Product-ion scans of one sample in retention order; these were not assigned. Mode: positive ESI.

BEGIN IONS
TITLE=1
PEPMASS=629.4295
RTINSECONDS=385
50.0243 26
131.0793 25
134.0557 23
158.9599 28
162.1219 28
214.1210 33
215.8368 23
218.9265 30
254.2639 26
270.9887 34
303.1926 57
317.1746 23
319.2202 100
325.2281 24
333.2517 29
335.1890 48
336.1936 25
345.2042 23
346.2255 24
346.2635 26
347.2181 46
352.2564 24
353.1950 49
354.2161 34
373.2078 24
455.3582 37
477.7498 24
479.2778 31
482.0484 34
499.2174 29
515.1862 24
520.8117 24
525.2720 23
541.3294 26
556.8816 34
579.2880 29
END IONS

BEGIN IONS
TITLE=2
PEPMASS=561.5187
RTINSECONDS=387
98.0925 75
200.9496 66
204.9756 69
211.0923 62
249.1561 68
255.9367 68
265.1719 54
276.0899 65
279.1870 100
281.1324 91
287.1640 57
294.2181 60
299.0682 62
327.0729 54
347.2123 77
350.9939 60
353.1923 100
391.9549 86
393.2838 54
406.2552 74
420.7443 66
424.8877 63
427.2621 63
433.1814 54
448.3179 69
449.2244 77
460.7151 65
470.2556 75
478.3605 65
484.1627 82
485.3063 60
496.8341 69
510.7571 69
511.2295 75
547.3021 63
558.7729 75
END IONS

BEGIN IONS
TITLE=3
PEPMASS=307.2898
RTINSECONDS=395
97.0681 24
133.0598 18
141.1168 21
144.0563 21
145.0623 36
148.0749 21
149.0675 20
152.1767 21
159.0856 22
179.0166 20
182.1214 18
189.1219 22
190.1197 36
191.1009 30
192.1109 19
198.8783 18
202.0425 24
204.0807 20
204.1371 61
206.0422 21
207.1349 20
232.1290 48
245.9618 23
250.1431 100
251.1404 25
257.1985 20
267.0609 21
271.0925 22
273.7071 23
278.1348 54
285.0999 24
286.6949 28
287.1129 21
291.8941 18
305.2034 45
305.2437 42
END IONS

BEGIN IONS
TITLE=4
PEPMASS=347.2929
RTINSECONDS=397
109.0975 29
163.9391 35
172.0900 35
175.1423 29
190.0564 38
191.1059 30
223.0568 31
224.0924 41
230.8819 33
232.1294 38
237.1189 33
255.2109 37
261.1843 33
264.1452 33
270.3109 62
273.1970 30
286.3042 28
302.9417 35
306.6977 36
306.8824 29
325.3148 33
328.3117 29
330.3124 35
332.2975 54
335.7236 33
337.6956 41
345.2408 100
347.2970 35
END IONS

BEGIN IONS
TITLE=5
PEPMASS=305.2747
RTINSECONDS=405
65.0373 17
72.0237 17
109.1014 17
133.0941 18
134.9696 13
135.0433 18
163.0251 18
189.1652 14
190.1241 14
191.1064 17
197.0214 13
204.1392 18
214.9341 19
218.8968 13
221.1551 15
221.9845 23
222.0053 13
227.8822 15
231.2079 17
231.2412 14
236.9044 21
237.8825 15
243.2068 17
253.1985 13
262.9297 17
267.1838 15
278.1431 13
284.0887 15
303.1573 14
303.1917 100
303.7034 15
END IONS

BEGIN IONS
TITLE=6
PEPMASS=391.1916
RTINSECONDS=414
86.1156 26
107.0822 25
109.0995 35
123.0757 27
131.0702 33
135.0471 29
149.0211 29
149.0940 32
152.0783 26
174.8945 34
177.1229 30
193.0473 36
203.0818 33
206.1334 41
218.1175 30
232.0230 35
232.1321 40
260.1847 26
277.1416 35
281.2077 100
282.2162 49
284.0287 28
287.0451 40
288.1859 26
292.9113 28
297.1019 26
303.2288 27
311.1324 31
345.2029 31
349.1869 37
349.2687 33
358.2444 32
364.7373 36
375.2141 33
388.2079 31
389.2844 40
END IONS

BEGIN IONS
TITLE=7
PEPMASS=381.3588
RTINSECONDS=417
121.0990 57
135.0601 44
171.9464 44
191.1030 39
191.1773 38
197.0777 44
214.0253 43
223.0419 39
225.1541 42
233.0763 44
237.9292 44
240.8636 68
253.1706 40
263.1886 41
272.8780 42
274.1517 41
281.2076 62
286.9578 54
293.2114 44
305.2080 100
309.9579 48
310.1401 46
311.6806 38
318.0121 37
321.9672 40
327.1047 38
332.7764 38
334.2775 41
341.1824 45
357.1232 43
359.6625 44
361.1322 50
367.1514 38
378.7153 57
379.1988 46
379.2784 52
END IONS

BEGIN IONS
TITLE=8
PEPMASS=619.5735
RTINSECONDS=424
117.0662 28
125.0976 32
132.9866 24
189.1328 30
203.0819 28
219.0828 38
230.0569 32
251.0787 30
263.1853 32
265.1552 24
305.2052 92
306.2115 100
314.3353 36
321.2319 26
333.0378 38
333.2339 26
337.2165 30
391.2925 28
392.1906 25
398.3112 34
399.1299 28
406.0418 28
437.2325 26
477.0198 30
503.7459 29
528.2736 30
535.1156 24
550.2101 26
551.4244 38
561.3527 24
569.3448 25
578.3838 32
589.8116 24
595.2178 26
601.4439 41
616.4482 27
END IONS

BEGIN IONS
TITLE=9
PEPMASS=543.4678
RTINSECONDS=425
91.0490 57
183.0951 56
196.1041 64
215.1304 49
235.1273 100
268.1339 54
309.1726 96
329.1779 56
336.1981 50
354.2973 60
358.8029 55
365.2591 61
368.3335 79
378.1925 51
384.2547 81
390.0972 56
428.8676 50
432.1296 51
434.3126 61
441.3124 62
449.2620 61
473.9177 59
479.8194 51
484.2893 50
492.2664 60
494.8396 65
498.1743 57
511.8097 71
534.7942 62
537.3007 79
537.9375 70
538.4869 69
540.3867 51
540.7444 66
541.2521 72
541.3433 50
END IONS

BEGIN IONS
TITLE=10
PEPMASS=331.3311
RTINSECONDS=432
131.0042 55
137.0308 60
141.0553 45
181.0379 42
189.1246 47
200.1094 42
203.1273 44
210.0349 44
212.1369 53
220.1416 48
225.2168 47
231.9019 43
241.1292 51
247.8975 44
251.0881 51
257.1602 46
270.9352 43
272.9404 39
282.1136 44
283.8914 56
285.8799 40
286.8768 53
287.1330 44
292.1729 58
298.1940 57
303.8878 41
308.0757 62
309.1700 45
313.2777 62
317.0687 60
322.8890 47
329.2120 41
329.2430 100
329.7049 42
END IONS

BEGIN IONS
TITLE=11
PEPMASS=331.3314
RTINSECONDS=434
203.1047 68
216.1266 56
216.9466 100
220.2686 75
223.1608 64
227.8798 56
231.1752 65
232.9275 70
235.1317 59
237.9230 78
239.0909 98
239.2325 73
240.2370 71
249.2468 86
291.1873 86
294.9041 78
300.1458 59
307.2048 54
308.1911 62
309.1683 64
311.9161 79
329.1736 68
329.2342 57
329.3834 68
END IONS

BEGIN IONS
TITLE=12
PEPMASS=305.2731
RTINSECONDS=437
107.0824 71
128.9534 64
139.9798 58
165.0982 70
166.0841 64
187.0070 61
218.8064 56
219.0184 62
221.0287 59
233.1830 53
251.7512 56
261.1621 79
265.0811 74
267.2077 59
269.1892 56
269.2350 61
273.0921 82
276.8707 59
277.1490 71
277.9480 92
280.2587 56
280.9922 67
281.0989 79
282.0239 68
282.1035 82
283.1212 77
292.1530 65
293.1982 65
303.0425 55
303.1606 53
303.1921 100
303.2296 45
END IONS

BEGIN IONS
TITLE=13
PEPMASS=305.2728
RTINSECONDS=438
95.0804 63
135.1121 66
137.1334 64
172.0874 79
177.0887 63
195.0936 80
199.1450 73
203.0791 73
209.1965 75
224.1340 98
227.0934 84
261.9116 73
263.0692 100
280.9651 91
289.2500 77
294.9656 82
303.1998 48
303.2326 80
END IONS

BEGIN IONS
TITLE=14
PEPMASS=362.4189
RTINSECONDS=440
97.0995 100
100.1072 55
119.0882 44
132.0588 34
133.1014 59
135.1134 50
137.0984 39
140.1044 42
148.1214 40
161.1304 42
180.1154 40
194.9935 42
197.1700 39
210.1763 34
224.1967 37
272.8715 46
280.2717 37
286.3064 48
291.1636 36
304.3357 41
315.1829 36
344.2182 35
346.8966 35
348.7152 43
360.2404 45
360.3605 41
END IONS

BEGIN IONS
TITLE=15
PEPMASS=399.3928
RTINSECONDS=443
109.0684 62
157.0838 69
171.0550 74
179.0858 78
187.0149 66
191.1030 64
213.0568 100
221.0786 76
275.1278 71
281.0016 62
292.8945 62
307.1682 72
310.3363 76
311.2906 81
313.1122 88
315.6917 74
320.2259 79
341.2117 67
343.2107 76
357.1344 64
357.1682 79
358.2146 60
382.2243 95
384.1449 71
392.2181 90
397.2479 53
END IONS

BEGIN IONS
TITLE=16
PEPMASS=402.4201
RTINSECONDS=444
105.0716 54
125.0376 49
156.0480 71
166.0786 51
200.1207 55
208.7650 53
220.1092 75
231.0513 67
231.0785 61
231.2328 68
245.0825 61
247.0868 63
249.1935 58
257.1125 68
259.1268 58
305.2148 54
322.2101 47
324.0561 50
325.2250 72
327.2308 50
333.2305 57
334.9365 53
354.2783 50
357.8834 53
359.2438 61
361.0453 53
361.1285 63
372.8745 49
374.7176 51
376.2061 55
380.1691 55
394.7923 66
395.2076 64
399.3137 96
400.2619 100
400.3061 72
END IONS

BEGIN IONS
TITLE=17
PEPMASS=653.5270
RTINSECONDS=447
101.0233 31
125.0989 34
151.1132 26
180.0594 28
201.1329 26
213.1120 26
226.9454 29
243.9469 31
272.0898 28
305.1941 26
319.2228 69
325.2181 26
327.1698 32
331.2186 32
335.2500 27
345.2380 65
345.9005 28
353.1705 34
369.1489 39
387.2056 28
397.0973 30
397.1448 66
398.1512 28
428.3155 26
492.3383 37
497.3039 100
498.3149 40
539.3185 35
560.9999 34
569.4073 28
614.8672 29
616.2202 28
617.1690 26
618.7670 35
644.3272 27
651.4755 30
END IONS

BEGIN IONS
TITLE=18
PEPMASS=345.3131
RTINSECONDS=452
133.0603 76
135.0511 86
135.0673 90
142.0050 80
162.0870 80
177.1155 100
182.1882 67
183.1895 76
191.0236 82
196.9887 84
209.0501 76
223.1612 73
229.0744 84
261.1526 90
274.8974 71
281.1024 98
309.2302 80
315.7206 82
320.9223 86
343.2306 80
343.2623 57
END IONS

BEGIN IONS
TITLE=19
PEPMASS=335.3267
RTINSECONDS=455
136.0751 52
207.0948 59
213.0422 62
221.2238 55
222.0682 67
235.0921 62
239.7500 56
251.2365 62
292.2343 73
294.2313 63
296.2180 60
297.2567 49
310.2384 52
333.1575 60
333.2403 100
END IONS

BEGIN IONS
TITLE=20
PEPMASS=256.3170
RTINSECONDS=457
102.0893 58
111.1127 46
117.0981 50
118.9471 77
127.8820 43
131.0453 70
131.1205 50
133.0119 40
137.0961 53
142.0806 49
143.1239 41
165.1593 48
165.9044 46
174.9158 50
178.9847 44
180.1341 44
186.9197 44
191.9183 61
193.0337 56
195.9117 46
213.9205 46
215.9044 42
225.1034 50
231.9566 43
232.2871 58
232.9215 100
233.9370 47
234.0557 50
236.2408 39
240.9007 60
241.1386 58
END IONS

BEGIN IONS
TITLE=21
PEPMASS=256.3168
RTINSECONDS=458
63.0278 54
102.0862 80
121.0947 57
121.9327 71
126.0254 63
139.8713 100
144.9679 66
149.0457 82
163.1603 66
170.0130 60
173.8174 54
175.1476 58
176.9881 92
178.1284 74
181.0487 85
191.1279 58
193.0835 69
195.0075 65
197.1309 68
202.9913 82
203.0963 74
214.9180 92
215.0310 65
216.9350 68
221.1084 68
229.0350 55
234.9365 89
242.1317 60
247.8789 55
END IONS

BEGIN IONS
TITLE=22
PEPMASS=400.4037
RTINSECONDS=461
137.0938 25
145.1021 23
164.0640 24
190.0948 36
228.9898 24
240.1231 24
250.9433 35
263.2483 31
273.1083 28
292.2820 32
301.0707 25
309.2122 30
320.1523 29
335.2540 100
336.2583 47
336.8989 23
350.7698 32
354.8517 26
380.2143 22
381.9174 27
384.1452 34
391.6629 27
394.8359 24
397.1526 24
398.2266 68
END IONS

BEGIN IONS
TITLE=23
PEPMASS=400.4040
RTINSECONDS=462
100.9953 27
131.0021 20
147.0118 22
174.8870 25
192.8514 22
205.0608 19
216.0683 24
232.0264 28
262.9244 23
266.1025 23
275.8912 24
283.2650 19
300.9810 23
305.1349 21
309.7165 23
318.2217 21
321.2964 21
323.1863 22
335.2535 100
335.3185 24
340.3597 22
342.6841 27
348.2027 27
350.6617 21
360.0743 35
364.2631 24
365.0117 21
376.6927 24
377.1525 20
380.2124 21
381.2121 21
387.2251 23
389.2249 25
389.9948 23
392.8652 20
398.2286 30
END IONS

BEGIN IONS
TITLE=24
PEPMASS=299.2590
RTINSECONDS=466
97.0997 68
100.9834 56
145.0999 67
150.9471 52
163.1453 50
182.1567 50
190.0622 52
193.9421 52
195.1635 48
205.1637 54
205.2008 55
219.2107 60
220.2160 72
225.1069 59
237.0280 57
237.2151 55
238.2200 100
240.0124 50
250.9311 48
251.1297 49
255.2273 63
256.1119 51
256.2271 63
258.1479 50
258.2806 55
261.0755 60
261.8703 50
271.0860 49
271.7178 68
272.1033 55
278.9644 50
279.2237 62
283.2118 63
292.1396 54
293.1439 49
294.2148 67
END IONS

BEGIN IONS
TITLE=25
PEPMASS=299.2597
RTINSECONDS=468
111.1168 68
129.0911 83
135.1272 73
150.1312 66
151.1081 73
153.1208 68
159.1208 80
165.0851 78
165.1618 69
167.0419 90
167.0624 78
171.1722 92
181.1665 78
184.9712 59
185.2122 71
196.9045 80
209.8907 100
211.1034 71
214.9112 80
225.1063 61
230.9241 76
230.9906 73
234.9120 75
238.2208 95
243.1204 75
244.1331 66
250.1493 83
256.2323 61
261.2164 75
267.1617 78
270.2346 69
END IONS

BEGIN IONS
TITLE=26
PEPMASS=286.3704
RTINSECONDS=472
148.0004 54
149.1308 56
159.1109 41
188.0643 51
202.8950 56
209.0182 54
220.9343 40
223.1372 42
227.0995 46
241.0275 41
241.1202 58
247.1276 61
251.1880 49
261.0976 62
268.2984 45
284.2945 86
284.3288 100
END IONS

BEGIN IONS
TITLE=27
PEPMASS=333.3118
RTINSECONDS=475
121.1383 37
147.0477 31
165.0134 25
165.1617 27
192.8842 33
196.1650 31
197.1278 29
202.8748 29
214.1357 31
220.9364 28
223.9461 38
232.9242 30
235.1284 53
239.2281 29
250.9082 27
253.0406 23
257.2014 26
261.1840 22
262.9236 35
274.9593 24
282.1803 29
285.0794 29
292.2585 22
293.2656 24
293.7566 22
295.0371 26
295.2228 33
296.1662 34
309.0963 28
311.1820 51
312.1443 33
312.1935 32
312.2497 25
313.2718 32
329.1915 23
331.2238 100
END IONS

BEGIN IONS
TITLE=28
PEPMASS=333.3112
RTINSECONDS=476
67.9732 56
112.1176 63
202.9486 53
203.0733 54
204.1326 55
205.0663 51
218.7883 51
251.1637 60
251.9118 60
260.1495 77
260.8720 91
263.1239 58
278.7708 59
293.1737 67
294.1662 51
295.1910 46
295.2234 44
311.1966 64
321.3781 46
325.6807 50
331.2254 100
331.2540 97
END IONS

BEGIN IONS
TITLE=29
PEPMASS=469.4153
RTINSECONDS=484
135.0461 20
156.0304 22
156.1001 19
164.8038 24
183.1324 21
201.0619 22
202.1272 21
260.1405 19
277.1533 28
284.2636 30
300.9805 20
325.1924 22
327.0576 19
333.1865 24
333.2361 100
334.2366 56
343.1360 28
346.1627 20
350.1918 19
390.2301 21
394.9066 21
395.2034 20
405.2760 20
407.3218 23
408.8938 21
422.7397 21
459.2670 23
460.2698 22
461.2437 20
462.2560 45
462.7677 20
463.2523 20
466.5352 93
467.2542 47
467.5400 30
467.8149 21
END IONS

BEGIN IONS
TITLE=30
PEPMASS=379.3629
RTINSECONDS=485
104.9144 57
109.1015 100
127.1065 80
129.0502 71
130.9995 72
132.0631 55
148.9774 58
158.9624 68
167.0340 60
169.9842 72
184.1545 72
227.1350 66
234.1284 68
238.1407 72
249.9256 75
250.3001 72
251.2329 62
265.7677 66
270.9251 62
293.1844 89
294.1728 54
295.1611 77
301.1461 69
305.1691 77
307.1783 68
318.9102 78
319.1839 77
337.1637 49
342.2215 85
351.2128 83
351.7389 78
359.0962 100
376.7654 63
377.2252 60
377.2542 43
377.7124 78
END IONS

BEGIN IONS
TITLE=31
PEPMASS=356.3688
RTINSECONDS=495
123.0382 5
131.9750 5
143.0308 5
153.1587 6
173.1075 4
220.9782 14
229.1473 4
230.1789 4
230.9768 5
265.3120 5
265.9582 4
268.2091 4
271.1835 6
273.1668 4
288.9836 7
291.3416 4
295.3415 4
300.9798 5
304.3003 4
307.7578 5
312.2398 6
313.2570 4
326.1785 5
326.7935 4
331.3732 5
333.2402 6
336.1933 4
337.2726 7
338.2474 5
338.4195 5
339.0825 4
339.3501 5
351.9866 4
354.3018 5
354.3483 4
356.3679 100
END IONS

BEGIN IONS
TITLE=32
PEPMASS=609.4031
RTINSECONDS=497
277.2944 25
293.0277 19
476.4291 28
477.4255 30
478.4282 26
485.4464 46
486.4180 31
494.4527 25
500.4303 27
503.4529 28
504.4606 29
513.4472 20
515.4650 35
516.4640 28
520.5237 20
521.4808 21
522.4858 21
526.4809 25
531.4684 35
532.4697 100
533.4790 21
534.4857 21
541.4595 37
549.4869 39
550.4907 92
551.4898 52
552.5015 21
559.4750 92
560.4747 19
577.4875 37
591.5174 58
592.5185 39
593.5193 23
607.1483 31
607.6113 25
607.6705 28
END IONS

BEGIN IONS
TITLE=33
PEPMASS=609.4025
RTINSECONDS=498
251.1900 2
253.2002 3
277.1656 3
277.2361 4
303.2464 3
335.2203 3
421.3246 3
439.3860 3
459.3968 2
476.3139 3
477.3295 4
485.3413 5
486.3380 7
487.3288 3
489.3358 3
503.3542 5
515.3533 4
516.3513 3
518.3278 3
521.3699 5
531.3531 5
532.3539 3
532.4542 3
545.4006 3
549.3623 4
550.3757 5
552.8818 3
559.3546 5
560.3670 3
577.3630 4
580.4402 3
591.3881 12
592.3850 4
595.3810 3
607.0314 3
609.4001 100
END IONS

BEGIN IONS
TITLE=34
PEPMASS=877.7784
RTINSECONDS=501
125.1310 71
182.1912 66
224.1936 83
244.1612 76
251.0977 70
319.2164 71
332.2575 73
386.7512 73
401.2919 85
462.2577 68
500.8693 68
524.2016 80
547.3245 68
553.2816 71
616.7039 66
621.3135 68
662.3489 68
706.7740 90
711.3420 83
715.3763 97
756.4130 68
767.4160 93
788.7127 75
791.2437 73
801.2563 70
805.0295 68
805.5265 100
806.1196 73
806.2609 81
809.5369 85
810.5394 98
812.7498 75
814.3449 78
827.3563 92
831.5231 88
838.7177 100
END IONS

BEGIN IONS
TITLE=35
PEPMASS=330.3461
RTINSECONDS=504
147.1153 98
208.9459 85
221.1464 80
222.1479 85
251.2298 80
252.9107 80
308.8618 100
314.2750 96
END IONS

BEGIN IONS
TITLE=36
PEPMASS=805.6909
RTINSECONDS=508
100.1076 34
107.9721 48
137.1269 45
158.9596 39
216.9856 41
243.9506 39
319.2175 44
338.0846 34
339.3299 38
356.2151 40
358.1295 43
377.1305 34
419.2382 58
423.1674 34
490.8647 38
492.8925 56
494.7790 42
496.8218 43
508.1703 53
509.1623 34
510.3174 45
521.3414 43
526.1809 38
608.3870 35
626.7197 42
659.2905 53
667.7195 36
670.8807 46
677.2567 43
682.2066 47
700.7632 39
705.7400 43
707.4434 35
760.7405 37
764.3235 34
803.4913 100
END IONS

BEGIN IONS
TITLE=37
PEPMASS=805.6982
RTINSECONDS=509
123.8456 26
166.0457 33
226.9491 50
231.0668 30
237.2302 25
260.2368 29
262.9244 27
309.1707 23
309.2407 26
344.1782 27
376.1372 26
380.8258 36
387.3313 26
387.7191 32
442.2707 26
459.1360 25
466.5386 23
475.2708 25
484.7015 28
491.1611 28
525.2875 25
537.8041 36
598.8417 23
669.4266 23
692.9238 31
693.0023 28
712.4429 29
716.8901 27
738.6924 31
742.7384 33
773.8590 26
777.9057 27
800.4299 38
800.4974 29
803.0051 27
803.4940 100
END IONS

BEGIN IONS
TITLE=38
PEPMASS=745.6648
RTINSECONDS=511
101.0234 51
125.0756 57
136.1240 59
148.1168 53
210.0324 58
226.9481 100
233.1011 50
243.1333 54
247.0965 49
273.1613 59
286.1734 49
347.2444 61
360.8757 47
386.1337 55
387.1002 78
388.1346 61
394.2434 62
409.2491 49
421.2895 71
455.3401 50
468.0658 46
472.9005 49
489.2248 51
495.7169 55
502.8362 47
550.1972 54
557.4377 68
559.1823 61
574.2476 70
584.7921 58
594.7820 51
615.2527 50
679.2715 67
689.3816 54
697.2260 49
743.4907 100
END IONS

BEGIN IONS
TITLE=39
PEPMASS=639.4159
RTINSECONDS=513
131.0801 39
160.9695 42
226.9513 36
235.1084 34
254.2591 33
269.8664 31
293.0799 31
302.9915 40
336.2686 39
337.0272 35
389.2147 41
390.0868 34
405.3543 31
448.2686 33
451.0581 33
476.2010 33
477.1917 35
479.2453 47
502.2313 31
506.2663 36
512.3320 33
522.2874 34
523.2346 47
537.2374 47
547.2295 36
549.2096 33
552.2729 100
553.2725 61
572.2406 41
573.4483 39
579.2697 47
620.3742 32
636.4429 39
636.8848 37
637.3147 73
637.8746 34
END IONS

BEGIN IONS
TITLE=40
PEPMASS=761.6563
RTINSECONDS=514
160.9165 47
201.1082 47
220.9377 51
226.9535 53
231.1672 63
241.1922 56
257.2476 50
288.9196 54
337.2620 100
362.1519 55
370.1718 56
386.9956 47
393.0640 54
397.3804 53
421.3234 51
441.2554 55
448.2686 73
468.8640 58
493.2710 55
512.7980 49
546.8243 56
562.7567 49
581.9530 56
583.4374 63
587.4714 92
599.4377 51
605.4752 55
622.8898 56
626.8896 49
698.5739 50
706.3540 62
729.4902 51
730.9100 50
731.4697 58
742.5398 50
758.4648 50
END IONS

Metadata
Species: Cyanobacteria
Mass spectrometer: maXis
Preparation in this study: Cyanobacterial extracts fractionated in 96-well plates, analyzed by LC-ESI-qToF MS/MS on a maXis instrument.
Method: LC-ESI-qToF MS/MS, maXis
Study: Cyanobacteria
